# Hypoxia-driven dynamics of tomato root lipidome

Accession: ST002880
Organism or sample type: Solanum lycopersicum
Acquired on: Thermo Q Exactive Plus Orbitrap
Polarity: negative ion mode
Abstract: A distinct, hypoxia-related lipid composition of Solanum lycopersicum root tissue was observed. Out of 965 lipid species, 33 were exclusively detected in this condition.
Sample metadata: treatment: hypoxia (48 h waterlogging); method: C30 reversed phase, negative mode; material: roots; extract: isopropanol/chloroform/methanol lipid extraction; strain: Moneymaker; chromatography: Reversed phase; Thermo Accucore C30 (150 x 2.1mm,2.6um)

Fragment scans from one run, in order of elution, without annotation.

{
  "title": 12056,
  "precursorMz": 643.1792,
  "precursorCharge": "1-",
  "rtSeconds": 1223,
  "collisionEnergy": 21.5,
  "peaks": {"158.974": 1000, "115.919": 427, "100.932": 201}
}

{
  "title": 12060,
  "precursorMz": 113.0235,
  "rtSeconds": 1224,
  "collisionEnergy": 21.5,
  "peaks": {"68.994": 1000}
}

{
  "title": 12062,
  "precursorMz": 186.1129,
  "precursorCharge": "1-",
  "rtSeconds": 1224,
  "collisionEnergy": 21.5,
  "peaks": {"186.113": 1000, "125.096": 601, "158.892": 203, "142.897": 129, "127.887": 31, "169.086": 28}
}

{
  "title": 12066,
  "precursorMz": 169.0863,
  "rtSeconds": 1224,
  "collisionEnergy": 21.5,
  "peaks": {"125.096": 1000, "169.086": 441, "71.049": 116, "125.060": 88, "97.065": 61, "123.080": 45, "97.887": 43, "77.004": 43, "55.017": 42}
}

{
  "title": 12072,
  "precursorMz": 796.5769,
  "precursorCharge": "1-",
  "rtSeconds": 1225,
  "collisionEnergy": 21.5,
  "peaks": {"158.974": 1000, "115.919": 371, "100.932": 157}
}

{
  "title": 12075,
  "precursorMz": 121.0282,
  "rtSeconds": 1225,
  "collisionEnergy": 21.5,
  "peaks": {"121.028": 1000, "94.028": 42, "66.881": 18, "75.953": 18}
}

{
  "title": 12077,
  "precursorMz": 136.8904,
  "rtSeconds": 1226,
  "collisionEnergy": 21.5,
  "peaks": {"136.891": 1000, "93.033": 160, "93.044": 26}
}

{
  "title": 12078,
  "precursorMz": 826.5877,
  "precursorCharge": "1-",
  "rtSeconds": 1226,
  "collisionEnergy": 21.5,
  "peaks": {"158.974": 1000, "115.919": 416, "100.932": 166, "367.359": 100}
}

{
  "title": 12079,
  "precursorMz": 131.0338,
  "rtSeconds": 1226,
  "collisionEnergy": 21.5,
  "peaks": {"113.925": 1000, "99.924": 378, "87.044": 285, "71.039": 204, "131.034": 147, "85.064": 92, "98.938": 84, "113.023": 70}
}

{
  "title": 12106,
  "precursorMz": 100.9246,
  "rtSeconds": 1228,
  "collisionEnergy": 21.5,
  "peaks": {"100.925": 1000, "83.929": 21}
}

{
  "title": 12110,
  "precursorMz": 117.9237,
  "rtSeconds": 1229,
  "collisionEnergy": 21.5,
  "peaks": {"117.927": 1000, "99.924": 574, "100.924": 98, "101.923": 27}
}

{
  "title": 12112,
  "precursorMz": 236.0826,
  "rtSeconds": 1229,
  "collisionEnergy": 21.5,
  "peaks": {"178.040": 1000, "176.024": 823, "236.082": 260, "174.009": 248, "103.919": 212, "204.940": 191, "91.930": 189, "203.941": 171, "107.925": 121, "145.017": 116, "161.885": 91, "214.771": 80, "145.930": 72}
}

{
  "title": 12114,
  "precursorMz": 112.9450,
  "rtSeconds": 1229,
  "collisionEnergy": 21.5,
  "peaks": {"68.994": 1000}
}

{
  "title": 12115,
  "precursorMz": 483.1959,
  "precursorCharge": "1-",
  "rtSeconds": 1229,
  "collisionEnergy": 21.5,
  "peaks": {"158.975": 1000, "115.919": 359, "100.932": 241, "112.984": 88, "95.994": 71, "119.059": 70, "339.374": 69, "459.174": 68, "79.995": 64, "84.932": 62}
}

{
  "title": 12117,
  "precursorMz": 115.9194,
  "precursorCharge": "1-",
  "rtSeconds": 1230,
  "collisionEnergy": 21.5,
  "peaks": {"115.919": 1000, "99.924": 117, "70.403": 23}
}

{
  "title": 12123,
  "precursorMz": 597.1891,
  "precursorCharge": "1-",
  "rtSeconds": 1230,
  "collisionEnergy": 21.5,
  "peaks": {"158.975": 1000, "115.919": 465, "100.932": 192, "112.984": 128}
}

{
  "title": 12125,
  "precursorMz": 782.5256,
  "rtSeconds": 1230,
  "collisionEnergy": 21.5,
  "peaks": {"144.922": 1000, "115.919": 686, "100.932": 281, "112.984": 75, "144.959": 73}
}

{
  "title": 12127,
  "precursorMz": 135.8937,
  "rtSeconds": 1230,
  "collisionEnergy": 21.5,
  "peaks": {"135.894": 1000, "93.033": 68, "132.995": 48, "54.042": 47}
}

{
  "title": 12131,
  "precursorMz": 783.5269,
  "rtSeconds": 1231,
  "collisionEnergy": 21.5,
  "peaks": {"144.922": 1000, "115.919": 958, "145.923": 343, "100.932": 299, "499.364": 238, "116.920": 187, "125.096": 150, "185.897": 95, "636.070": 89, "101.932": 88, "163.125": 87, "268.259": 87, "593.430": 84, "94.045": 79, "77.086": 74}
}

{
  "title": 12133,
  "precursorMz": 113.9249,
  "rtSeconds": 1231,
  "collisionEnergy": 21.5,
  "peaks": {"113.925": 1000, "68.994": 379, "69.998": 321, "97.930": 106, "70.879": 51, "59.049": 17, "57.033": 17}
}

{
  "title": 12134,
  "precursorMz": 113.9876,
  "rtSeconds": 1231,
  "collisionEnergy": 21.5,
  "peaks": {"68.994": 1000, "69.998": 891, "97.930": 284, "113.988": 210}
}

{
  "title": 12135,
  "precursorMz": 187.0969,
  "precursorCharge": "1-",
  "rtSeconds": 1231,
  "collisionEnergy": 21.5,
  "peaks": {"187.097": 1000, "125.096": 463, "159.893": 151, "158.892": 131, "143.898": 105, "142.897": 93, "59.012": 21, "143.106": 21}
}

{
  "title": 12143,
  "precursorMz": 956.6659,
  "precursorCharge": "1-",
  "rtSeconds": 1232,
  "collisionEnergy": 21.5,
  "peaks": {"112.984": 1000, "68.994": 97}
}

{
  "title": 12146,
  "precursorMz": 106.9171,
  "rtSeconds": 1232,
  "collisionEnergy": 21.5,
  "peaks": {"71.003": 1000, "106.917": 916, "89.924": 400, "65.997": 224, "61.015": 174}
}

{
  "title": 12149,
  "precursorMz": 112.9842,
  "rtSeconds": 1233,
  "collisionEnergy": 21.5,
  "peaks": {"68.994": 1000, "112.984": 103}
}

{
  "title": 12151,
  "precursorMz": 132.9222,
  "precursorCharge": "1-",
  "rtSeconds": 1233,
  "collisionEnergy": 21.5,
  "peaks": {"115.919": 1000, "132.922": 186, "100.932": 86}
}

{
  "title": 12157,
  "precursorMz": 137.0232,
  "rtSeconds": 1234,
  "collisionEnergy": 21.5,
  "peaks": {"93.033": 1000, "137.023": 945, "108.020": 234}
}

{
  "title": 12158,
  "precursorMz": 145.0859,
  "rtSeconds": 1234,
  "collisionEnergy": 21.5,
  "peaks": {"115.919": 1000, "100.932": 631, "116.919": 99, "101.932": 83, "99.924": 60, "101.059": 44, "116.927": 42}
}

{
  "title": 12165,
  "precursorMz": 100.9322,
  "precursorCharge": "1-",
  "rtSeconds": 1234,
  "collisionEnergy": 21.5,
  "peaks": {"100.932": 1000, "99.924": 254, "100.925": 251, "100.965": 5}
}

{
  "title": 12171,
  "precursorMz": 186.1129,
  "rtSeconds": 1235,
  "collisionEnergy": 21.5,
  "peaks": {"186.113": 1000, "125.096": 583, "158.892": 217, "142.897": 107, "141.904": 31, "99.925": 28, "139.888": 26, "134.130": 23}
}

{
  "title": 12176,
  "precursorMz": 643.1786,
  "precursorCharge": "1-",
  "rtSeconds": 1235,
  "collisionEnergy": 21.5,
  "peaks": {"158.975": 1000, "115.919": 451, "100.932": 219}
}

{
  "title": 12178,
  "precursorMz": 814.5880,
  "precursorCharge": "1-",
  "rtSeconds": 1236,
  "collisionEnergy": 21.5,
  "peaks": {"158.975": 1000, "115.919": 362, "100.932": 137}
}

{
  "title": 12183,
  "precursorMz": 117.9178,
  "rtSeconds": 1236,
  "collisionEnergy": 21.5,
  "peaks": {"99.924": 1000, "117.918": 337, "100.924": 160, "101.923": 57}
}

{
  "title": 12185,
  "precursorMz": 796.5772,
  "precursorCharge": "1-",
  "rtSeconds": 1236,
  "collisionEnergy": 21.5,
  "peaks": {"158.974": 1000, "115.919": 384, "100.932": 153}
}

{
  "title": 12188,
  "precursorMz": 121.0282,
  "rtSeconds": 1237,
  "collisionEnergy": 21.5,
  "peaks": {"121.028": 1000, "94.028": 29, "71.971": 21}
}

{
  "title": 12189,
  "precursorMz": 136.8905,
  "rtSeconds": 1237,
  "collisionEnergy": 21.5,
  "peaks": {"136.891": 1000, "93.033": 142, "93.045": 24, "86.920": 18}
}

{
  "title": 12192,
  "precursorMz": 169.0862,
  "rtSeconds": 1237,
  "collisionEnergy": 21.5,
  "peaks": {"125.096": 1000, "169.086": 327, "125.060": 77, "71.049": 55}
}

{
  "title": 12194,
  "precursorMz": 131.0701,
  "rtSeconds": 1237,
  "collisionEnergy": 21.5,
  "peaks": {"113.925": 1000, "99.924": 418, "87.044": 315, "131.070": 192, "85.064": 124, "98.938": 61}
}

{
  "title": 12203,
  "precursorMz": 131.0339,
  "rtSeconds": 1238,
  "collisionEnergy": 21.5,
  "peaks": {"113.925": 1000, "99.924": 300, "87.044": 277, "131.034": 157, "85.064": 147, "98.937": 46}
}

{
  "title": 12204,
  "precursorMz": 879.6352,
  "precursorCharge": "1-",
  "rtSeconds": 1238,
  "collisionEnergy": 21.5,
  "peaks": {"69.022": 1000, "843.676": 305, "158.974": 63, "84.880": 49, "439.399": 47, "360.330": 44}
}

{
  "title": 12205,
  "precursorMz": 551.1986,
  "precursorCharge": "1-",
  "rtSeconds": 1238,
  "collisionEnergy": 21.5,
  "peaks": {"112.984": 1000, "68.994": 99}
}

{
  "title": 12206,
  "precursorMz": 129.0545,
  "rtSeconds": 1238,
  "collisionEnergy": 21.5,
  "peaks": {"71.018": 1000, "85.028": 747, "99.924": 739, "129.054": 370, "71.022": 229, "84.937": 226}
}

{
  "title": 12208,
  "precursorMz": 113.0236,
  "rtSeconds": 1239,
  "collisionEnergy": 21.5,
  "peaks": {"68.994": 1000}
}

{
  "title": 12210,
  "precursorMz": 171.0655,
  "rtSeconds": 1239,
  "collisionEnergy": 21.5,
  "peaks": {"127.075": 1000, "171.066": 517, "127.111": 204, "109.064": 127, "53.009": 77}
}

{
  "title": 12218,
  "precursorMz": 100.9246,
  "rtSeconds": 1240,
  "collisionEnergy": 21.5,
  "peaks": {"100.925": 1000, "70.403": 73}
}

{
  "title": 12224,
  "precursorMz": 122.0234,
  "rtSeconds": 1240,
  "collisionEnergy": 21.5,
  "peaks": {"122.023": 1000, "94.028": 267, "51.941": 64, "57.004": 59}
}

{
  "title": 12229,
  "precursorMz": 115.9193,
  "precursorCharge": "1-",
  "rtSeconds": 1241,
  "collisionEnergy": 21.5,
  "peaks": {"115.919": 1000, "99.924": 118, "70.404": 27}
}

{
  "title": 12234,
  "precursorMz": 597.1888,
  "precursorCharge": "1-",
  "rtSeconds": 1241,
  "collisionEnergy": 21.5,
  "peaks": {"158.974": 1000, "115.919": 406, "100.932": 174, "112.984": 122}
}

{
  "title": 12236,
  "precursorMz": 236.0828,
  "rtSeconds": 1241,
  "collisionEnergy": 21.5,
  "peaks": {"178.040": 1000, "176.024": 738, "174.008": 271, "236.084": 212, "103.919": 188, "91.930": 176, "203.941": 136, "107.925": 135, "190.927": 98, "145.930": 89, "180.925": 88, "56.025": 83, "114.850": 68, "50.902": 67}
}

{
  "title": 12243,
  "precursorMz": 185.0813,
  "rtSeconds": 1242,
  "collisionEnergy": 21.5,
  "peaks": {"156.894": 1000, "141.091": 717, "140.899": 700, "185.081": 591, "125.096": 291, "123.080": 79, "139.887": 71, "72.934": 71, "97.064": 69, "91.932": 62, "75.107": 60}
}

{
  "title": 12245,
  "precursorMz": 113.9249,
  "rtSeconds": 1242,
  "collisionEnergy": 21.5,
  "peaks": {"113.925": 1000, "68.994": 535, "69.998": 460, "97.930": 105, "70.877": 28, "70.881": 27, "59.049": 26}
}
